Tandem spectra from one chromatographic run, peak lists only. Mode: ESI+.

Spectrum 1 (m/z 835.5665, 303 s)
'175.094' '9'; '321.259' '48'; '575.489' '97'; '649.520' '215'; '650.516' '164'; '818.513' '77'; '835.562' '999'

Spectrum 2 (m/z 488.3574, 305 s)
'121.062' '83'; '133.085' '67'; '148.019' '44'; '177.111' '32'; '209.114' '14'; '233.188' '83'; '277.207' '16'; '277.214' '44'; '321.241' '17'; '359.205' '243'; '418.162' '113'; '471.330' '450'; '471.351' '16'; '471.363' '21'; '488.355' '999'

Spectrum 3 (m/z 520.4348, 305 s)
'88.077' '41'; '88.113' '615'; '100.112' '43'; '184.067' '78'; '520.436' '999'

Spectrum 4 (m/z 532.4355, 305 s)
'57.074' '24'; '83.085' '23'; '89.061' '45'; '100.113' '81'; '121.065' '54'; '133.086' '156'; '165.089' '55'; '175.094' '28'; '177.112' '60'; '209.118' '60'; '221.136' '25'; '233.189' '108'; '277.215' '174'; '315.184' '31'; '321.240' '48'; '359.207' '21'; '403.232' '287'; '471.337' '21'; '515.354' '999'

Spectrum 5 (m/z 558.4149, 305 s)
'57.075' '11'; '100.112' '11'; '105.071' '9'; '121.067' '69'; '147.079' '10'; '165.088' '159'; '179.068' '70'; '233.190' '13'; '277.214' '54'; '291.198' '14'; '317.138' '262'; '558.411' '999'

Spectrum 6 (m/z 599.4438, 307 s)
'59.066' '434'; '313.279' '999'

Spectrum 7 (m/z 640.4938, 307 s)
'100.112' '125'; '223.055' '45'; '279.126' '62'; '335.177' '41'; '455.130' '48'; '510.186' '101'; '511.178' '34'; '511.192' '118'; '566.244' '89'; '567.233' '134'; '567.263' '107'; '622.312' '37'; '623.315' '999'; '640.488' '476'

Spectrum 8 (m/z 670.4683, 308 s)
'59.063' '90'; '100.113' '176'; '385.291' '862'; '501.360' '197'; '653.399' '224'; '653.431' '999'; '653.487' '262'

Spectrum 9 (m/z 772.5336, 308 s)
'631.472' '92'; '772.532' '999'

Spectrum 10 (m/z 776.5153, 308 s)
'133.083' '40'; '155.086' '131'; '184.069' '579'; '233.188' '80'; '235.143' '214'; '277.215' '175'; '399.260' '210'; '587.501' '999'; '716.463' '421'

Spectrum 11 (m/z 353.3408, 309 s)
'59.063' '544'; '69.075' '588'; '84.084' '162'; '127.088' '399'; '199.148' '999'; '232.916' '405'

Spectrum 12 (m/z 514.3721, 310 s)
'88.112' '77'; '100.115' '133'; '119.087' '89'; '514.373' '999'

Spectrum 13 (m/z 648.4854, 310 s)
'603.407' '999'

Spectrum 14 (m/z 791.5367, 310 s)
'209.119' '11'; '233.112' '17'; '265.159' '12'; '277.218' '19'; '310.272' '27'; '337.273' '76'; '338.269' '35'; '340.282' '7'; '340.303' '7'; '366.254' '7'; '649.501' '38'; '649.547' '38'; '650.512' '245'; '650.554' '67'; '664.430' '19'; '773.516' '73'; '774.274' '21'; '774.309' '42'; '791.541' '999'

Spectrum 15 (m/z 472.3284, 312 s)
'315.178' '269'; '427.308' '104'; '472.333' '999'

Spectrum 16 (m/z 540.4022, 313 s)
'273.180' '204'; '540.404' '999'

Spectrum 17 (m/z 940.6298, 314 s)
'147.085' '999'

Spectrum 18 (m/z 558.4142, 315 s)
'88.114' '351'; '88.122' '140'; '121.062' '329'; '223.096' '112'; '317.137' '999'; '429.298' '620'

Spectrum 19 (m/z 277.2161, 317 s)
'157.021' '36'; '179.108' '172'; '235.168' '999'; '277.218' '494'

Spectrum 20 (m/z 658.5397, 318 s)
'88.113' '126'; '658.537' '999'

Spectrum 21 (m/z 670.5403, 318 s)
'100.113' '43'; '119.085' '133'; '385.296' '17'; '457.319' '15'; '519.368' '31'; '533.347' '14'; '653.442' '523'; '670.539' '999'

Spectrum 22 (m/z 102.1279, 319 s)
'52.000' '6'; '58.070' '6'; '60.047' '263'; '60.084' '166'; '74.099' '9'; '102.130' '999'

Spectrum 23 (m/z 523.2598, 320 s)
'107.047' '113'; '159.078' '261'; '215.072' '32'; '215.085' '139'; '253.121' '208'; '523.267' '999'

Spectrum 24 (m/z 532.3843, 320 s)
'89.062' '25'; '121.063' '20'; '133.086' '37'; '165.088' '27'; '209.126' '27'; '221.134' '16'; '233.190' '33'; '277.214' '63'; '315.183' '36'; '321.245' '28'; '359.203' '15'; '403.229' '135'; '515.356' '429'; '532.384' '999'

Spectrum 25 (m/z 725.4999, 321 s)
'57.073' '8'; '133.084' '17'; '277.218' '37'; '335.137' '54'; '643.325' '107'; '684.230' '29'; '713.494' '20'; '725.499' '999'

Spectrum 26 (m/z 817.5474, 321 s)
'161.133' '17'; '163.118' '29'; '179.108' '21'; '184.071' '19'; '203.142' '27'; '217.159' '98'; '219.174' '514'; '235.162' '16'; '260.167' '61'; '346.167' '53'; '564.318' '40'; '564.347' '242'; '576.248' '25'; '628.546' '17'; '632.334' '199'; '688.364' '27'; '688.399' '133'; '744.453' '103'; '782.515' '167'; '782.557' '43'; '800.530' '39'; '817.541' '999'

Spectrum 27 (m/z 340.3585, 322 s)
'57.072' '50'; '87.046' '40'; '102.128' '13'; '113.129' '7'; '131.035' '15'; '211.100' '134'; '340.354' '999'

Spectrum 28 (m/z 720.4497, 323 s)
'100.112' '88'; '135.079' '26'; '225.064' '52'; '565.268' '21'; '619.398' '22'; '621.345' '999'; '621.404' '38'

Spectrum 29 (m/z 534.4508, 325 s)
'88.112' '491'; '88.121' '92'; '517.360' '999'

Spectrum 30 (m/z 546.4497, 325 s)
'83.084' '57'; '100.112' '662'; '529.328' '192'; '546.443' '999'

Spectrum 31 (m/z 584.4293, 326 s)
'57.073' '58'; '169.059' '25'; '231.103' '58'; '584.426' '999'

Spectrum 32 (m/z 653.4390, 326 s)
'119.087' '163'; '653.443' '999'

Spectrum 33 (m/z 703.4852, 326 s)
'121.067' '18'; '184.073' '173'; '703.485' '999'

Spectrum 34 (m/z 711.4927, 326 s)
'59.064' '54'; '165.087' '5'; '177.111' '21'; '278.224' '13'; '285.164' '14'; '528.476' '28'; '652.457' '51'; '694.485' '11'; '699.502' '21'; '711.487' '999'

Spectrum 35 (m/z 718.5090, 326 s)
'87.047' '9'; '113.132' '7'; '121.067' '14'; '184.076' '63'; '185.075' '6'; '191.101' '13'; '221.135' '9'; '277.215' '24'; '716.225' '8'; '718.513' '999'

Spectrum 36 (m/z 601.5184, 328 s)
'133.083' '14'; '151.141' '15'; '360.211' '16'; '416.254' '26'; '472.325' '18'; '601.517' '999'

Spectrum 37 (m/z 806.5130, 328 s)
'184.073' '999'; '185.074' '110'; '186.079' '51'; '241.154' '39'; '370.168' '62'; '639.328' '80'; '665.506' '111'; '803.992' '95'

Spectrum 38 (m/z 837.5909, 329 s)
'184.074' '205'; '233.183' '49'; '576.426' '52'; '577.495' '78'; '577.511' '322'; '624.492' '27'; '638.505' '27'; '650.525' '110'; '651.523' '159'; '651.544' '27'; '652.534' '999'; '695.503' '85'; '696.475' '85'; '696.518' '114'; '778.513' '135'; '778.540' '290'; '779.510' '176'; '779.539' '623'; '820.539' '31'

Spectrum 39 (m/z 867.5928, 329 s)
'184.073' '116'; '185.073' '39'; '233.199' '66'; '277.225' '24'; '590.519' '278'; '664.462' '93'; '763.816' '13'; '780.461' '40'; '780.548' '120'; '780.568' '27'; '850.532' '14'; '850.600' '28'; '867.582' '999'

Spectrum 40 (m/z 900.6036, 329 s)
'337.163' '274'; '640.527' '189'; '717.492' '999'; '841.465' '974'; '841.519' '433'

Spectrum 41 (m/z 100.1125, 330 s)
'51.025' '23'; '53.040' '69'; '54.898' '45'; '55.057' '999'; '55.079' '24'; '83.087' '952'; '100.114' '972'

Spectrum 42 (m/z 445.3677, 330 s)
'121.066' '143'; '122.065' '48'; '165.108' '111'; '185.111' '235'; '315.174' '461'; '316.189' '999'; '428.308' '972'; '428.323' '940'; '428.390' '403'; '445.367' '365'

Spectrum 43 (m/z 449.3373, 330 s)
'59.063' '999'; '59.071' '896'; '350.342' '195'; '449.340' '535'

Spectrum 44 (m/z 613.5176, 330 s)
'105.071' '14'; '281.047' '24'; '282.043' '16'; '327.289' '228'; '613.524' '999'

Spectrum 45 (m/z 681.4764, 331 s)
'203.146' '129'; '207.132' '131'; '219.174' '218'; '219.180' '67'; '219.188' '45'; '509.173' '273'; '621.309' '679'; '621.336' '226'; '681.466' '999'

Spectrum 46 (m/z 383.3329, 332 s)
'121.063' '79'; '271.148' '39'; '322.992' '187'; '383.332' '999'

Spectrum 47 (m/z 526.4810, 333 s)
'100.112' '213'; '239.094' '192'; '315.192' '166'; '385.276' '92'; '526.487' '999'

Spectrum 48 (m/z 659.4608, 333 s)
'659.255' '195'; '659.293' '84'; '659.372' '84'; '659.469' '999'; '659.520' '217'

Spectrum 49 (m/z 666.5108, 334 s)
'89.060' '149'; '100.115' '101'; '131.064' '66'; '133.079' '99'; '149.095' '105'; '241.139' '223'; '271.217' '189'; '277.202' '191'; '277.227' '185'; '278.216' '96'; '279.215' '360'; '322.242' '155'; '593.279' '315'; '621.311' '788'; '649.329' '565'; '649.355' '366'; '649.429' '999'; '649.455' '330'; '649.537' '220'

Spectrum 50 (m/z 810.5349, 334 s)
'184.074' '79'; '341.302' '56'; '576.415' '30'; '624.502' '46'; '625.520' '776'; '752.528' '85'; '810.524' '999'

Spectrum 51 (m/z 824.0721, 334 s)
'89.063' '237'; '193.125' '70'; '233.193' '384'; '638.524' '889'; '639.502' '381'; '639.524' '254'; '639.554' '127'; '682.501' '525'; '752.513' '276'; '806.555' '999'

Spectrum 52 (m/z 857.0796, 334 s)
'165.090' '42'; '184.072' '210'; '185.082' '85'; '277.220' '33'; '532.381' '30'; '577.520' '103'; '578.496' '48'; '578.522' '206'; '579.532' '726'; '580.521' '63'; '839.544' '115'; '857.077' '999'

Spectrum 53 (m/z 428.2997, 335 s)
'88.112' '46'; '100.107' '16'; '100.114' '33'; '102.126' '99'; '121.063' '36'; '271.158' '203'; '299.161' '170'; '428.304' '999'

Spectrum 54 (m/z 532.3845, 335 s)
'89.061' '10'; '121.058' '8'; '121.065' '29'; '133.087' '43'; '165.082' '36'; '177.125' '14'; '209.115' '15'; '233.183' '43'; '253.144' '61'; '277.213' '68'; '315.180' '19'; '321.242' '50'; '403.231' '134'; '515.356' '358'; '532.380' '999'

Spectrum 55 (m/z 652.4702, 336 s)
'57.073' '10'; '149.094' '6'; '175.097' '6'; '177.115' '8'; '233.189' '10'; '259.203' '14'; '265.154' '8'; '277.218' '16'; '315.180' '5'; '365.279' '5'; '389.343' '9'; '475.768' '6'; '531.831' '9'; '599.414' '7'; '650.385' '10'; '652.467' '999'

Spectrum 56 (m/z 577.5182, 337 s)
'89.062' '16'; '133.085' '62'; '134.090' '14'; '147.084' '15'; '165.090' '13'; '166.094' '13'; '177.113' '42'; '221.137' '27'; '233.191' '23'; '234.190' '35'; '277.216' '79'; '278.218' '34'; '278.232' '19'; '322.244' '14'; '360.214' '20'; '447.250' '36'; '448.261' '101'; '560.387' '616'; '575.701' '15'; '577.517' '999'

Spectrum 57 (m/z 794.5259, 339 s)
'133.081' '82'; '184.076' '999'; '185.075' '273'; '186.079' '273'; '310.278' '125'; '385.274' '416'; '386.282' '46'; '387.297' '302'; '577.538' '113'; '609.518' '291'; '699.281' '250'; '776.552' '554'

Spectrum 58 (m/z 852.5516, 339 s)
'184.072' '57'; '436.072' '15'; '669.487' '129'; '793.462' '120'; '834.603' '28'; '852.562' '999'

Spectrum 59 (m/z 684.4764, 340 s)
'119.084' '235'; '399.330' '176'; '419.303' '40'; '429.091' '40'; '667.456' '999'; '684.484' '334'

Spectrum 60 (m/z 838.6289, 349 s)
'184.073' '49'; '651.532' '131'; '652.536' '303'; '653.540' '999'; '697.517' '128'; '780.552' '349'

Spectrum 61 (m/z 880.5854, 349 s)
'184.073' '159'; '603.533' '466'; '863.559' '71'; '880.584' '999'

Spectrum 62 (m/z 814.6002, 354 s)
'184.074' '107'; '341.308' '42'; '342.310' '56'; '343.311' '32'; '603.537' '29'; '627.534' '140'; '628.535' '363'; '629.538' '999'; '673.512' '136'; '756.555' '333'; '797.550' '49'; '806.561' '208'

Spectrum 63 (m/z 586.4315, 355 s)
'57.074' '30'; '135.080' '11'; '165.088' '33'; '191.109' '13'; '223.135' '10'; '277.218' '41'; '465.795' '41'; '467.299' '28'; '586.427' '999'

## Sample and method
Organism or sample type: Rattus norvegicus
Treatment: 10 minutes exercise
Material: isolated skeletal muscle mitochondria (gastrocnemius)
Method: positive mode
Strain: high capacity runner (HCR)
Data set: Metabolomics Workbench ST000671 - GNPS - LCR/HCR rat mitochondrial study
